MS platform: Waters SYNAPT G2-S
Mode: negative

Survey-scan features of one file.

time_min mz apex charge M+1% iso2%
2.85 369.098 3.2e3 - - -
2.85 469.055 2.8e3 - - -
2.85 488.158 2.7e3 - - -
2.85 332.118 2.5e3 - - -
2.85 348.149 2.4e3 - - -
2.85 243.124 2.3e3 - - -
2.85 213.067 1.6e3 - - -
2.85 126.092 1.4e3 - - -
2.85 291.135 1.4e3 - - -
2.85 254.103 1.3e3 - - -
2.85 377.197 1.0e3 - - -
2.85 307.176 9.0e2 - - -
2.85 595.206 8.9e2 - - -
2.85 413.088 6.7e2 - - -
2.85 288.090 4.9e2 - - -
2.85 281.141 4.1e2 - - -
2.85 411.132 3.8e2 - - -
2.85 637.147 3.7e2 - - -
2.85 511.053 3.1e2 - - -
2.87 418.209 2.7e3 1 26 -
2.87 121.065 2.6e3 - - -
2.87 202.108 2.4e3 - - -
2.87 204.998 2.1e3 - - -
2.87 263.150 2.1e3 - - -
2.87 417.177 2.0e3 - - -
2.87 119.050 1.8e3 - - -
2.87 521.168 1.8e3 - - -
2.87 244.120 1.3e3 - - -
2.87 291.109 1.1e3 - - -
2.87 191.019 1.1e3 - - -
2.87 204.068 1.1e3 - - -
2.87 245.139 1.1e3 - - -
2.87 325.140 9.8e2 - - -
2.87 395.135 8.8e2 - - -
2.87 295.013 8.5e2 - - -
2.87 357.123 8.3e2 - - -
2.87 405.214 6.4e2 - - -
2.87 590.287 5.9e2 - - -
2.87 301.039 5.0e2 - - -
2.87 304.123 4.6e2 - - -
2.87 391.160 3.5e2 - - -
2.87 489.145 3.1e2 - - -
2.88 373.151 2.9e3 - - -
2.88 213.113 1.9e3 - - -
2.88 251.104 1.4e3 - - -
2.88 227.129 1.1e3 - - -
2.88 259.119 1.1e3 - - -
2.88 358.198 8.7e2 - - -
2.88 367.144 8.2e2 1 29 -
2.88 406.209 7.8e2 - - -
2.88 205.007 6.7e2 - - -
2.88 299.107 5.8e2 - - -
2.88 340.188 4.7e2 - - -
2.88 268.063 3.7e2 - - -
2.90 313.093 1.7e3 - - -
2.90 283.155 1.4e3 - - -
2.90 419.193 1.2e3 - - -
2.90 252.087 1.0e3 - - -
2.90 273.170 8.6e2 - - -
2.90 387.166 3.8e2 - - -
2.90 260.151 3.3e2 - - -
2.90 289.167 3.3e2 - - -
2.92 319.140 4.1e3 - - -
2.92 392.188 3.7e3 - - -
2.92 138.092 3.6e3 - - -
2.92 284.024 3.5e3 - - -
2.92 547.147 3.3e3 - - -
2.92 335.171 2.5e3 - - -
2.92 223.061 1.9e3 - - -
2.92 435.225 1.7e3 - - -
2.92 292.123 1.5e3 - - -
2.92 229.108 1.3e3 - - -
2.92 244.000 1.0e3 - - -
2.92 153.092 9.6e2 - - -
2.92 301.166 8.9e2 - - -
2.92 360.149 6.8e2 - - -
2.92 111.008 6.6e2 - - -
2.92 209.082 6.2e2 - - -
2.92 300.019 5.5e2 - - -
2.92 449.205 5.4e2 - - -
2.92 262.110 3.8e2 - - -
2.92 214.965 3.7e2 - - -
2.94 194.082 4.4e3 - - -
2.94 463.089 2.8e3 1 25 -
2.94 849.285 2.2e3 - - -
2.94 306.995 1.2e3 - - -
2.94 371.135 7.9e2 - - -
2.94 227.038 6.6e2 - - -
2.96 565.028 3.0e3 1 30 -
2.96 204.067 2.2e3 - - -
2.96 201.113 1.8e3 - - -
2.96 236.096 1.6e3 - - -
2.96 513.067 1.5e3 - - -
2.96 193.050 1.4e3 - - -
2.96 847.269 1.1e3 1 41 -
2.96 461.111 1.0e3 - - -
2.96 483.033 6.9e2 - - -
2.96 479.112 6.8e2 - - -
2.96 225.055 6.2e2 - - -
2.96 389.145 4.7e2 - - -
2.96 379.163 4.2e2 - - -
2.96 212.093 3.2e2 - - -
2.98 299.056 4.6e3 - - -
2.98 219.124 4.1e3 - - -
2.98 599.074 3.7e3 - - -
2.98 307.139 2.5e3 - - -
2.98 119.050 1.5e3 - - -
2.98 215.129 6.1e2 - - -
2.98 313.166 5.5e2 - - -
2.98 344.118 4.5e2 - - -
3.00 416.193 3.2e3 - - -
3.00 256.119 2.8e3 - - -
3.00 491.156 1.1e3 - - -
3.00 482.204 9.0e2 - - -
3.00 343.104 8.6e2 - - -
3.00 257.140 6.7e2 - - -
3.00 360.140 6.3e2 - - -
3.00 274.010 4.1e2 - - -
3.02 416.157 2.5e3 - - -
3.02 239.090 2.4e3 - - -
3.02 427.198 2.3e3 1 20 -
3.02 155.107 1.9e3 - - -
3.02 595.132 1.8e3 1 31 -
3.02 225.113 8.1e2 - - -
3.02 139.039 3.9e2 - - -
3.02 268.119 3.0e2 - - -
3.03 283.061 4.1e3 - - -
3.03 318.138 2.0e3 - - -
3.03 413.146 1.8e3 - - -
3.03 285.040 1.1e3 - - -
3.03 203.082 1.0e3 - - -
3.03 196.061 1.0e3 - - -
3.03 268.037 8.6e2 - - -
3.03 475.126 7.6e2 - - -
3.03 362.165 6.8e2 - - -
3.03 331.139 5.3e2 - - -
3.03 301.087 5.2e2 - - -
3.03 523.101 4.7e2 - - -
3.03 251.128 4.4e2 - - -
3.05 120.045 4.0e3 - - -
3.05 303.109 2.9e3 1 26 -
3.05 187.097 1.2e3 - - -
3.05 463.124 6.0e2 - - -
3.05 381.117 2.8e2 - - -
3.07 637.143 1.6e3 - - -
3.07 129.092 1.6e3 - - -
3.07 287.150 1.2e3 1 23 -
3.07 216.124 9.3e2 - - -
3.07 342.100 5.7e2 - - -
3.07 150.092 3.0e2 - - -
3.07 385.149 2.9e2 - - -
3.08 113.024 3.8e3 - - -
3.08 475.089 3.5e3 - - -
3.08 545.062 3.2e3 1 34 -
3.08 397.151 3.0e3 - - -
3.08 567.044 3.0e3 - - -
3.08 469.076 2.9e3 - - -
3.08 433.114 2.8e3 - - -
3.08 165.019 2.6e3 - - -
3.08 643.186 2.4e3 - - -
3.08 294.099 2.2e3 - - -
3.08 258.135 2.1e3 - - -
3.08 309.101 2.0e3 - - -
3.08 299.056 1.6e3 - - -
3.08 403.161 1.3e3 - - -
3.08 380.175 1.1e3 - - -
3.08 270.008 8.8e2 - - -
3.08 341.090 7.0e2 - - -
3.08 333.156 6.9e2 - - -
3.08 250.108 6.7e2 - - -
3.08 387.107 6.7e2 - - -
3.08 359.075 6.4e2 - - -
3.08 116.035 5.3e2 - - -
3.08 524.217 5.2e2 - - -
3.08 226.017 4.8e2 - - -
3.08 379.178 3.8e2 - - -
3.08 401.146 3.2e2 - - -
3.10 361.151 3.9e3 - - -
3.10 248.006 2.8e3 - - -
3.10 292.047 2.5e3 - - -
3.10 289.166 2.2e3 - - -
3.10 199.097 2.1e3 1 12 -
3.10 272.023 2.1e3 - - -
3.10 365.182 1.2e3 - - -
3.10 346.133 9.5e2 - - -
3.10 547.018 8.0e2 - - -
3.10 518.168 8.0e2 - - -
3.10 333.192 5.6e2 - - -
3.10 231.088 5.3e2 - - -
3.10 301.055 3.9e2 - - -
3.10 328.141 3.9e2 - - -
3.10 299.149 3.3e2 - - -
3.10 358.134 3.0e2 - - -
3.12 308.078 4.3e3 - - -
3.12 405.120 2.6e3 - - -
3.12 373.151 1.2e3 - - -
3.12 413.146 1.1e3 - - -
3.12 240.085 7.9e2 - - -
3.12 223.061 7.4e2 - - -
3.12 302.055 6.2e2 - - -
